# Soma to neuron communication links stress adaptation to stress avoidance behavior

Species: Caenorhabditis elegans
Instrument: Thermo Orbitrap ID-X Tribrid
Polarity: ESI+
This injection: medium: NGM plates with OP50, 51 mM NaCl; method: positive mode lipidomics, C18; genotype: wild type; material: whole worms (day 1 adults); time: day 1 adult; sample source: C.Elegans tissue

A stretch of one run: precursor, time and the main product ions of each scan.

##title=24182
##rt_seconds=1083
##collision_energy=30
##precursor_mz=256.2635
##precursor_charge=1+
|ProductMz|Relative intensity [%]|
|:---|:---|
|256.2640|100|
|51.0007|15|
|57.9884|12|
|95.8819|11|

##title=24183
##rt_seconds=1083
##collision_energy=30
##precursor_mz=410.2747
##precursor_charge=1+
|ProductMz|Relative intensity [%]|
|:---|:---|
|55.1249|100|
|145.9111|86|
|177.7327|84|
|65.2212|81|
|62.5915|77|

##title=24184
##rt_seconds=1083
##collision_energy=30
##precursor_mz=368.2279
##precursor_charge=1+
|ProductMz|Relative intensity [%]|
|:---|:---|
|88.1117|100|
|211.1969|92|
|53.0226|82|

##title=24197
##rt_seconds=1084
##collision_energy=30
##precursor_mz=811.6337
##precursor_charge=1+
|ProductMz|Relative intensity [%]|
|:---|:---|
|811.6337|100|
|779.6061|55|
|778.6019|27|
|368.3529|10|
|250.2536|8|
|264.1245|5|
|184.0755|5|
|164.0081|4|
|309.7702|4|
|450.4391|4|
|507.2065|4|
|298.8391|4|
|446.7125|4|
|409.1896|4|
|349.3530|4|

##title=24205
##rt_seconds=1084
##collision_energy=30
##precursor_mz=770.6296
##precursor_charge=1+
|ProductMz|Relative intensity [%]|
|:---|:---|
|447.3472|100|
|184.0732|67|
|764.9143|38|
|159.1178|34|
|132.9500|30|
|95.9585|28|

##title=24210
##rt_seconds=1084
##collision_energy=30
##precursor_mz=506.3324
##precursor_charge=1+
|ProductMz|Relative intensity [%]|
|:---|:---|
|88.1118|100|
|59.0604|30|
|156.9968|17|
|102.1278|16|

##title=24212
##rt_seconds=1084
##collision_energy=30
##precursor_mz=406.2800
|ProductMz|Relative intensity [%]|
|:---|:---|
|88.1122|100|
|102.1282|43|
|51.1401|42|
|202.4243|33|
|130.7871|31|
|91.0005|31|

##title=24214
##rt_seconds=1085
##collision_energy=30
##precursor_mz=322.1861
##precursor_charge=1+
|ProductMz|Relative intensity [%]|
|:---|:---|
|154.4174|100|
|76.6075|89|
|268.0099|87|
|94.3593|83|
|63.8459|80|
|225.3404|78|
|198.6339|77|

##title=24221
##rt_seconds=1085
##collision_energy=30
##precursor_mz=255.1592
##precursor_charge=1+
|ProductMz|Relative intensity [%]|
|:---|:---|
|176.5956|100|
|68.6922|99|
|157.7110|98|
|75.9008|98|
|64.1700|96|

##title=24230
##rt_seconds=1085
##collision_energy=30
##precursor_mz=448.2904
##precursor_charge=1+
|ProductMz|Relative intensity [%]|
|:---|:---|
|88.1119|100|
|97.0644|12|
|166.2949|12|
|111.1314|10|
|60.8822|10|
|77.6104|10|
|72.7629|9|
|108.7383|9|
|101.5551|9|

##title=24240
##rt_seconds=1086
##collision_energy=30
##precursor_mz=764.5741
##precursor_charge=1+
|ProductMz|Relative intensity [%]|
|:---|:---|
|102.1274|100|
|119.3921|5|
|103.8855|4|
|209.1460|4|

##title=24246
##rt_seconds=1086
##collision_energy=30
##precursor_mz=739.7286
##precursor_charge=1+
|ProductMz|Relative intensity [%]|
|:---|:---|
|88.1120|100|
